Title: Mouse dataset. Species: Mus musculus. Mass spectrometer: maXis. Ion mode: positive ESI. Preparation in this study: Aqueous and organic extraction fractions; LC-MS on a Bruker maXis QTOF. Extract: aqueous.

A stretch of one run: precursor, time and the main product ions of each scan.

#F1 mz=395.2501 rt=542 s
107.9674	120
133.0873	173
173.0099	144
177.1142	204
189.0429	233
196.0815	122
198.9500	136
218.9263	140
233.0706	153
251.0775	138
263.8487	129
277.0953	158
279.9302	140
315.6625	153
339.2535	124
370.7395	136
392.2357	169
392.7012	140
392.7454	411
393.2475	275
393.7496	180
395.2485	999

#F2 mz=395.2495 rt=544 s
118.9757	327
128.9676	285
135.0058	294
149.0621	285
170.8718	364
177.1185	350
197.9855	341
206.0244	294
219.1060	285
222.9464	495
224.0622	285
226.0297	345
241.9307	341
243.9843	280
249.0338	299
250.8650	294
269.9254	299
307.9842	313
333.2486	434
392.7395	836
393.2452	303
395.2477	999

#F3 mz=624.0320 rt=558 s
331.9565	25
333.9509	12
393.9711	34
413.9759	22
415.9680	18
455.9838	34
457.9806	11
475.9959	40
477.9908	61
540.0065	125
541.0092	11
558.0162	36
622.0286	999
624.0272	28

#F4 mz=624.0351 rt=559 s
331.9547	16
351.9601	12
373.9630	11
393.9690	30
395.9678	11
413.9754	23
415.9737	17
455.9864	19
457.9821	10
475.9928	34
477.9879	54
540.0055	115
541.0075	15
558.0177	47
622.0294	999
624.0312	31

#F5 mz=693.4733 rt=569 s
178.1078	67
202.0921	71
203.0100	113
213.0939	87
223.2050	70
311.1392	74
318.1785	70
327.9726	74
350.9044	73
362.6514	85
387.1248	74
438.8815	73
462.0356	71
480.5609	72
486.8332	68
516.5222	78
540.0098	84
566.1334	80
622.0186	77
623.0264	109
661.2547	68
693.4756	999

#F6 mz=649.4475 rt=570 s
104.1064	147
173.0133	84
184.0714	211
187.0705	84
206.0384	74
237.0062	75
341.1386	82
358.4303	75
362.8674	77
436.2505	89
463.2767	79
477.2096	73
488.2173	80
507.2755	88
512.7928	80
535.8458	85
536.4034	83
566.4412	96
567.8299	75
617.6384	83
629.9954	78
649.4459	999

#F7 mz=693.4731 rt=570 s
174.0541	75
184.0744	89
221.0930	82
254.9541	94
307.1221	89
387.8104	82
388.9124	80
400.8636	78
430.2233	102
450.9417	75
464.9745	84
540.0255	99
565.0022	76
572.5489	86
579.3502	94
619.4301	78
622.0428	135
648.9582	81
649.9862	77
690.3917	86
691.8619	78
693.4738	999

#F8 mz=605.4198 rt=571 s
146.8736	69
197.1603	63
201.0214	69
261.1499	81
275.0932	65
338.3690	65
342.9753	63
347.1083	66
379.2050	75
379.3135	70
381.3201	70
389.8275	80
429.1548	71
436.7661	65
440.3211	70
490.0308	63
496.8477	71
525.0833	69
531.1249	65
532.8509	65
602.8649	66
605.4226	999

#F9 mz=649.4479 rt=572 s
268.1755	60
272.9253	73
317.8660	61
344.8205	53
353.9754	49
389.0497	55
389.8587	51
399.8003	49
441.0019	54
457.2137	51
492.4702	51
494.7824	56
521.0367	51
525.1105	49
527.3841	52
536.3063	63
540.2635	56
546.3636	64
553.6260	61
587.3291	54
646.0612	50
649.4440	999

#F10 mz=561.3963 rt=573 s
206.9308	49
213.0882	51
259.0029	62
277.8499	53
282.9219	59
289.1352	74
333.3105	54
360.8422	49
373.2911	55
376.9182	48
381.4602	51
394.0277	63
415.9131	55
418.0304	51
430.3474	58
439.8178	50
451.0772	55
498.4863	70
534.2487	52
559.6461	65
559.6885	60
561.3982	999

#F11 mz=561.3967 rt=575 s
188.9162	64
194.1039	39
205.0826	44
229.0981	47
258.2347	41
265.3089	42
275.1327	47
280.3068	53
289.8801	58
361.0010	44
407.1843	42
407.8954	41
411.9409	41
418.4496	47
430.1698	50
438.4732	47
445.3217	41
455.1676	41
472.7834	45
513.8121	45
559.8485	54
561.3962	999

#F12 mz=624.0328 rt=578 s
289.9419	16
290.9292	11
331.9528	18
333.9498	11
351.9591	19
373.9647	13
393.9700	37
413.9773	27
415.9709	25
455.9864	29
457.9823	11
475.9934	33
477.9885	66
478.9868	13
540.0055	131
541.0054	22
558.0159	47
622.0286	999
624.0291	24

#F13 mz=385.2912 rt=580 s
194.9420	96
224.9330	122
228.9686	98
229.9755	99
233.7636	113
247.9338	95
262.9832	170
269.9406	98
284.9440	96
285.9494	95
289.9953	154
296.8681	99
299.0048	99
304.0364	107
307.9599	99
310.0134	93
314.2064	107
325.0598	99
325.2428	98
360.2470	126
383.2347	96
385.2932	999

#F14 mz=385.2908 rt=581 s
162.0159	104
180.9371	117
183.9560	109
204.0834	97
230.9181	117
239.1189	126
250.9124	97
260.9667	129
267.9867	95
271.9926	126
290.0009	117
292.8594	93
293.8240	98
294.9201	117
300.1208	97
301.0145	97
317.8734	98
322.9551	129
324.3354	122
336.9502	107
352.8533	105
385.2909	999

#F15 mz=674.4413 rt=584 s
120.9856	124
134.9249	119
136.0786	143
167.0833	124
181.0281	124
184.0731	999
290.8974	119
304.9218	166
329.8567	119
465.7860	138
467.4627	126
468.8105	128
518.8587	128
523.7435	141
574.7130	134
577.3831	145
593.8490	121
602.0336	132
603.6030	151
607.9920	134
645.8946	126
674.4368	226

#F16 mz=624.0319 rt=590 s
331.9544	20
351.9593	16
393.9696	40
413.9736	18
415.9733	14
455.9860	28
475.9903	36
477.9887	50
478.9861	11
540.0067	139
541.0078	26
558.0164	40
622.0291	999
624.0349	32

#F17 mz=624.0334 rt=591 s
204.9712	11
289.9425	12
290.9261	12
331.9538	21
351.9582	13
353.9554	12
391.9774	11
393.9664	26
413.9762	19
415.9746	21
455.9866	33
457.9846	11
475.9938	27
477.9908	54
495.9917	11
540.0058	142
541.0086	19
558.0160	50
559.0188	13
622.0287	999
624.0319	31

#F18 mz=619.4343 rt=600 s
184.0719	62
289.9438	124
290.9265	67
291.9407	75
292.9195	61
329.9565	66
331.9522	161
351.9592	88
353.9591	61
373.9685	65
393.9716	221
395.9648	79
413.9773	151
415.9731	109
455.9863	142
457.9811	88
475.9913	173
477.9868	380
540.0042	999
541.0089	148
558.0177	296
619.4415	150

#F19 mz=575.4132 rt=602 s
159.9678	134
238.9496	119
305.0052	104
315.8433	119
317.3341	94
318.8071	116
366.8323	106
367.8469	94
376.8600	94
390.9717	112
393.6720	107
416.4243	97
417.7982	102
435.1667	102
438.8624	114
444.0834	102
458.7983	112
465.0217	206
492.4391	96
500.0067	99
532.6717	96
575.4081	999

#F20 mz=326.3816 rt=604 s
184.2058	70
185.2088	7
186.2224	689
187.2246	80
326.3803	999

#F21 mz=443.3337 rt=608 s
140.9152	87
158.9625	86
161.1000	98
200.0097	84
232.0110	103
232.9366	94
278.8557	94
288.8440	89
295.1935	87
321.3886	105
329.9109	106
331.8404	101
332.8200	94
332.8962	94
337.8785	119
341.2321	140
348.0321	108
358.8411	114
359.2448	182
360.8684	108
377.3199	97
443.3305	999

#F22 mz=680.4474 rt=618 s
113.0004	116
124.0854	131
184.0736	999
185.0788	174
205.0797	131
277.8863	146
333.8994	119
340.2645	133
413.8376	125
420.9938	125
474.2733	131
494.2828	142
503.4217	131
510.9785	180
537.8104	163
552.7231	174
622.0185	167
659.9609	133
664.3549	125
677.4604	190
678.4379	161
678.4779	146

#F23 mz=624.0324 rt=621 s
290.9302	10
291.9359	11
331.9526	15
351.9612	13
393.9721	30
413.9776	24
415.9740	19
455.9850	30
457.9812	13
475.9938	40
477.9879	59
478.9840	15
540.0055	118
541.0087	24
558.0143	56
622.0295	999
624.0321	24

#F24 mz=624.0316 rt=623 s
204.9723	14
289.9409	16
331.9537	16
333.9492	11
351.9582	17
352.9487	10
373.9683	12
393.9728	56
395.9661	12
413.9772	29
455.9897	24
457.9821	10
475.9929	44
477.9875	60
540.0051	153
541.0089	13
558.0135	59
622.0294	999
624.0363	32

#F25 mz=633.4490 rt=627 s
89.0628	134
168.1114	141
209.0230	121
239.1558	128
268.9878	106
279.1451	113
289.1689	111
325.2213	106
341.1849	115
351.9603	115
429.9101	107
441.4704	130
445.1726	107
447.7819	107
495.9521	140
511.2123	121
514.9765	134
551.1566	107
618.3856	119
620.7783	126
629.9606	155
633.4537	999

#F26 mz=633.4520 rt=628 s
139.0948	105
150.9447	87
158.0832	79
191.1760	113
223.1250	76
262.9156	76
333.0455	87
337.0344	76
373.1644	81
401.0314	108
424.9561	96
435.9599	84
452.2828	84
498.8509	81
510.3176	92
532.4564	93
546.4528	87
549.2104	92
551.0589	96
561.5971	113
604.8314	81
633.4521	999

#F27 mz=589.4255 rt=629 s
115.9495	77
126.0552	88
132.0829	83
145.9706	83
156.9415	81
216.0150	93
302.1655	81
312.7986	77
322.1922	111
341.8741	82
342.1321	85
387.1408	92
400.9198	82
412.7372	79
455.4203	90
455.8451	79
457.4271	82
489.4674	78
526.4074	108
545.1648	90
580.6160	78
589.4210	999

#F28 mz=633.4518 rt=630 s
140.9931	71
238.0523	72
268.3192	78
332.2251	70
352.9357	76
354.9576	77
358.0351	77
398.9258	81
415.7265	72
434.4738	87
437.9651	74
472.5024	82
487.9452	88
502.9710	78
513.9341	70
515.2433	74
521.0328	71
537.4092	96
545.1694	71
595.7421	75
603.5253	76
633.4564	999

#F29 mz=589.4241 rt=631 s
124.9871	92
195.8770	95
218.9353	88
223.1220	106
269.9517	92
311.0095	111
326.8637	106
362.3333	102
370.8075	97
389.2543	97
394.7827	105
397.2858	97
417.9613	95
429.2705	97
430.8678	89
439.4824	91
444.3354	108
480.7140	95
494.9955	97
497.8867	102
506.1270	105
589.4242	999

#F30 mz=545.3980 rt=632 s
107.9695	82
168.1063	88
176.9915	80
187.7817	79
264.9590	78
275.8828	120
307.3107	82
314.0106	86
331.2029	99
356.9100	76
367.9083	88
379.8488	82
383.3049	82
401.3063	82
432.3397	88
440.9355	79
446.8519	126
447.8327	95
478.9832	76
496.1385	76
499.1975	91
545.4026	999

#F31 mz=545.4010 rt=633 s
131.0054	73
136.9135	69
160.9386	69
168.9356	73
252.9056	68
253.0734	80
308.8653	70
317.1784	67
332.3884	79
354.9838	69
355.9744	71
369.0735	85
392.0196	80
418.1811	85
430.8224	71
454.1936	71
455.7388	80
461.2403	77
466.3105	85
476.9818	97
532.7916	87
545.3965	999

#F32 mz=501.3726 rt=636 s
124.0033	92
169.1141	93
180.9359	92
188.9251	81
189.1669	80
224.1069	86
243.0340	80
250.9356	112
269.0662	84
306.0420	93
323.3612	92
355.8241	118
356.1432	95
364.4084	89
394.2845	117
409.9841	92
410.4356	84
411.2912	83
420.1448	92
424.4882	99
452.2191	87
501.3763	999

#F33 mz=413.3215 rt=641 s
104.9877	75
177.9859	72
213.0796	83
215.0101	78
217.8707	76
256.9540	95
265.9675	99
266.8738	90
266.9746	91
273.8603	80
280.9138	90
301.1356	80
311.1848	118
312.0213	82
329.2081	113
329.2465	75
331.2321	82
335.8517	72
357.8507	87
376.3156	130
388.3009	83
413.3229	999

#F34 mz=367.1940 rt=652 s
105.0080	93
112.9919	119
119.0147	161
133.0428	109
147.1174	148
154.0331	89
160.0158	91
171.0496	86
191.0340	241
193.1043	89
210.1294	96
218.0204	94
220.0793	87
228.0702	96
230.8577	87
278.8360	89
293.1592	103
301.8299	87
301.8680	90
305.1027	91
317.2050	155
367.1934	999

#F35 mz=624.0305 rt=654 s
269.9343	12
287.9449	13
289.9420	10
311.9472	11
329.9603	11
331.9530	22
351.9616	12
393.9706	40
395.9698	10
413.9740	24
415.9705	22
455.9850	27
475.9930	34
477.9894	45
478.9880	11
540.0065	139
541.0091	13
558.0168	49
622.0288	999
624.0362	32

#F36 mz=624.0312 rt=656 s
289.9413	15
331.9534	16
343.1932	37
351.9591	12
353.9555	10
361.2046	11
393.9712	33
413.9751	26
415.9718	24
455.9883	25
457.9836	11
475.9940	34
477.9858	72
478.9872	11
540.0052	156
541.0037	16
558.0141	59
622.0288	999
624.0331	32

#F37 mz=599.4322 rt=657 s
185.0508	22
185.1347	21
250.1059	21
300.1690	23
303.2191	58
319.1928	678
320.1962	144
321.2218	32
337.2041	999
338.2106	185
339.2073	28
339.2131	27
343.1906	35
343.2246	23
344.2014	34
355.2148	117
356.2168	25
393.9725	24
420.1570	22
548.2869	21
553.1254	22
558.0274	34

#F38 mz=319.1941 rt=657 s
58.9487	97
105.0703	94
107.0923	96
110.9754	118
119.0887	102
137.1277	85
143.0160	93
152.0143	85
154.0368	104
167.0392	253
167.0679	141
175.0717	85
185.0183	93
185.0426	87
191.0273	85
211.1027	165
221.0872	153
239.0948	93
239.1497	99
263.2543	88
317.1818	100
319.1922	999

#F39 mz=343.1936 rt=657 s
119.0138	151
129.0762	112
147.1133	156
176.0369	111
177.0634	109
189.0437	171
194.9977	107
213.0801	145
223.0654	158
277.1635	111
303.2128	319
304.2152	264
313.1998	114
319.1933	722
320.1955	242
321.2253	296
323.1858	145
337.2025	999
338.2063	145
339.2394	116
341.1935	153
343.1974	773

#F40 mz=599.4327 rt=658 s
186.7794	17
201.0611	17
209.1325	18
294.9818	18
303.2167	33
319.1950	666
320.1981	161
321.2085	29
321.2188	24
323.2289	24
337.2041	999
337.3925	19
338.2083	217
339.2105	47
342.2130	18
344.1988	23
355.2171	107
356.2222	39
435.2783	17
440.1279	17
471.1795	18
509.0639	17

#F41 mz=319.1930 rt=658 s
95.0854	112
97.1106	126
109.0954	118
110.9742	185
124.9963	112
128.9851	247
132.9855	122
137.0346	137
137.0649	128
137.1292	139
161.0143	122
165.0506	195
175.1429	112
205.0684	114
219.2151	128
221.0370	135
236.1309	118
249.1030	112
250.1438	122
255.1196	112
271.1695	116
319.1930	999

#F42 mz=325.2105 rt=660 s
117.0645	201
120.0876	221
140.9553	190
152.9876	232
157.0165	186
172.9453	197
175.0271	205
176.1505	170
180.1429	178
183.0798	190
186.2231	999
201.0329	263
215.8893	178
218.8646	205
241.1081	186
262.9252	166
267.0756	205
269.1316	337
272.1929	252
275.1528	186
283.1295	194
285.0919	186

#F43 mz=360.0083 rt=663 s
98.9827	115
132.9350	115
136.0625	105
185.0085	116
188.9115	105
205.0769	120
228.1322	101
229.0349	101
230.1446	106
236.9083	108
247.8419	116
259.8331	101
277.0642	108
319.1954	552
320.0135	103
320.2002	122
321.2004	186
323.2188	98
333.2507	110
337.2038	999
338.2078	128
339.2011	145

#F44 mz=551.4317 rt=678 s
184.0667	107
188.9152	105
223.1190	100
257.2489	107
267.0818	107
275.2581	103
294.2166	100
295.1935	744
297.1425	116
313.2018	999
314.2103	181
314.8893	114
322.0778	107
331.2117	366
332.2156	148
333.2234	105
350.0473	105
367.2291	107
404.1222	134
428.6769	100
443.1490	100
505.8315	101

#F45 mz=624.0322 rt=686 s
274.9322	11
289.9451	15
309.9531	13
329.9593	10
331.9538	17
351.9605	13
393.9733	33
413.9734	27
415.9723	22
455.9860	49
457.9832	13
475.9917	36
477.9875	55
478.9784	15
540.0059	156
541.0094	20
558.0139	49
559.0178	18
622.0288	999
624.0323	36

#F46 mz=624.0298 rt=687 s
274.9316	14
289.9437	14
290.9262	12
331.9515	16
351.9612	20
353.9526	10
393.9683	50
413.9755	15
415.9724	24
455.9893	32
457.9845	13
475.9908	42
477.9912	67
478.9892	11
540.0048	129
541.0090	19
558.0157	64
622.0292	999
624.0322	30

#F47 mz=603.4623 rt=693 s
133.0864	75
145.9296	73
157.1037	78
265.1597	75
292.8798	73
315.2636	74
316.9195	70
321.1347	79
321.2097	755
322.2139	368
323.2276	78
332.3047	77
339.1199	71
339.2187	999
340.2226	467
341.2292	72
357.2303	403
358.2223	72
443.1697	73
447.9841	84
460.3215	83
495.1543	72

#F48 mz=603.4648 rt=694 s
99.9871	41
111.0791	42
120.9703	45
145.0487	47
261.8452	42
287.2567	42
303.9913	41
320.2018	44
321.2085	715
322.2125	188
329.3727	42
339.2200	999
340.2238	317
341.2221	113
342.2285	44
343.2224	42
357.2281	327
358.0349	44
358.2325	199
435.1456	48
443.1740	51
551.8157	46

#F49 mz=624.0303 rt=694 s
125.9905	13
247.9312	12
289.9431	13
331.9538	21
351.9602	11
353.9590	10
393.9712	28
413.9771	28
415.9737	27
455.9861	32
475.9939	34
477.9894	45
540.0051	141
541.0049	22
558.0145	45
622.0284	999
624.0327	28

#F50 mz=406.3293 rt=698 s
123.0125	49
165.0880	50
170.1536	53
172.0045	51
179.0522	51
181.0202	51
201.0884	59
210.9236	47
223.0418	51
253.8783	47
272.0945	47
285.8923	55
320.8433	50
321.2094	783
322.2142	96
339.2193	999
340.2238	311
341.2357	55
348.6529	55
357.2285	226
358.2292	95
371.2171	76

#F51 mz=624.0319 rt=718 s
269.9360	11
290.9243	14
331.9552	17
351.9592	14
393.9698	38
413.9789	19
415.9742	30
455.9843	23
475.9920	25
477.9898	51
478.9880	10
540.0041	142
541.0037	20
558.0167	35
559.0122	11
622.0296	999
624.0276	34

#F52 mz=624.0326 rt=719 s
287.9483	11
289.9405	10
331.9545	15
351.9609	10
373.9653	12
393.9720	22
413.9797	19
415.9724	26
455.9876	20
457.9867	13
475.9909	29
477.9882	57
540.0068	155
541.0068	22
558.0155	47
622.0288	999
624.0378	27

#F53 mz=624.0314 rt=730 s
287.9447	12
289.9424	14
331.9537	17
333.9509	10
351.9614	13
393.9699	29
413.9772	25
415.9721	19
455.9866	27
475.9904	23
477.9856	56
540.0040	126
541.0074	18
558.0153	49
622.0281	999
624.0329	24

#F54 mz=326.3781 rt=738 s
127.8829	137
140.8891	111
149.1351	207
155.0079	125
159.8622	129
173.8864	109
185.2052	90
186.2234	222
187.2301	170
199.1158	127
202.8575	119
217.8764	96
226.0986	109
229.0830	121
233.8972	117
234.9275	105
243.8819	111
244.8525	98
244.8868	105
270.0926	111
271.1334	96
326.3766	999

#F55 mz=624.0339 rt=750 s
331.9527	17
333.9465	12
351.9583	11
353.9503	11
393.9698	24
413.9775	17
415.9708	15
455.9872	18
475.9933	38
477.9893	52
540.0060	163
541.0070	19
558.0147	44
622.0281	999
624.0320	37

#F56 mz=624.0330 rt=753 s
329.9572	12
331.9529	24
333.9516	12
351.9609	16
393.9706	24
395.9649	12
413.9763	25
415.9703	24
455.9847	23
457.9833	12
475.9963	28
477.9912	45
540.0065	144
541.0107	18
558.0159	49
622.0279	999
624.0330	31

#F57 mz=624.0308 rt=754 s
289.9448	16
331.9553	18
393.9688	32
413.9778	19
415.9737	17
455.9861	28
457.9843	18
475.9900	18
477.9887	49
540.0048	103
541.0117	14
558.0170	35
622.0278	999
624.0311	26

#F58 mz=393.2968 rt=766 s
121.0273	89
127.9819	92
131.0008	92
133.8637	96
142.9994	91
149.0235	282
166.0662	96
189.0110	87
196.9565	104
202.8883	84
212.8762	112
231.8658	101
254.8813	81
257.0975	86
297.8463	84
305.8437	89
320.9573	104
332.8275	109
347.1827	101
371.2522	111
391.2318	126
393.2968	999

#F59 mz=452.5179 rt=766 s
86.0959	123
146.9726	64
147.9611	88
154.9982	91
184.0721	79
184.1936	85
185.0130	80
213.0011	67
215.0362	104
222.0857	85
224.0147	130
243.8850	77
247.0968	79
271.8253	72
285.7913	71
310.3500	74
327.7891	67
338.1898	66
365.2068	66
386.7180	66
414.2589	128
452.5151	999

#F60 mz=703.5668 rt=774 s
115.9602	99
124.9960	119
128.0878	89
145.8336	119
149.0257	114
164.7991	86
184.0723	999
185.0767	101
186.0811	96
221.9463	89
249.0967	89
250.9030	97
261.1469	94
262.9123	106
269.8209	91
303.8942	81
365.9678	102
379.7751	96
436.7663	79
499.7401	79
512.5903	81
531.1436	92

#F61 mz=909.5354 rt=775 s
184.0641	59
209.0088	54
265.0036	55
281.3308	64
283.0186	999
284.0187	111
285.0140	55
290.2498	67
301.0306	104
305.9835	85
341.3065	143
387.8696	59
568.6085	65
582.0173	60
627.5449	255
628.5411	101
649.5144	141
650.5136	126
667.4880	78
702.4879	65
743.9573	61
907.5273	85

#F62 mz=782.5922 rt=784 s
124.9961	64
146.9775	49
151.1422	49
184.0727	999
185.0750	165
349.9586	51
442.8813	47
454.9280	65
463.1317	53
509.2664	66
526.7592	63
530.3188	53
559.5665	47
572.8022	53
640.5855	48
641.5766	94
642.5809	115
721.4724	50
746.0436	60
758.5109	53
780.5541	48
782.6035	55

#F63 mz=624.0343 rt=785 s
268.9914	10
269.9343	11
287.9467	11
289.9445	16
331.9550	15
351.9632	13
353.9554	11
373.9617	14
393.9716	33
395.9619	11
413.9749	24
415.9737	22
455.9853	34
475.9953	33
477.9873	50
540.0051	123
541.0041	22
558.0130	48
559.0204	13
622.0291	999
624.0345	40
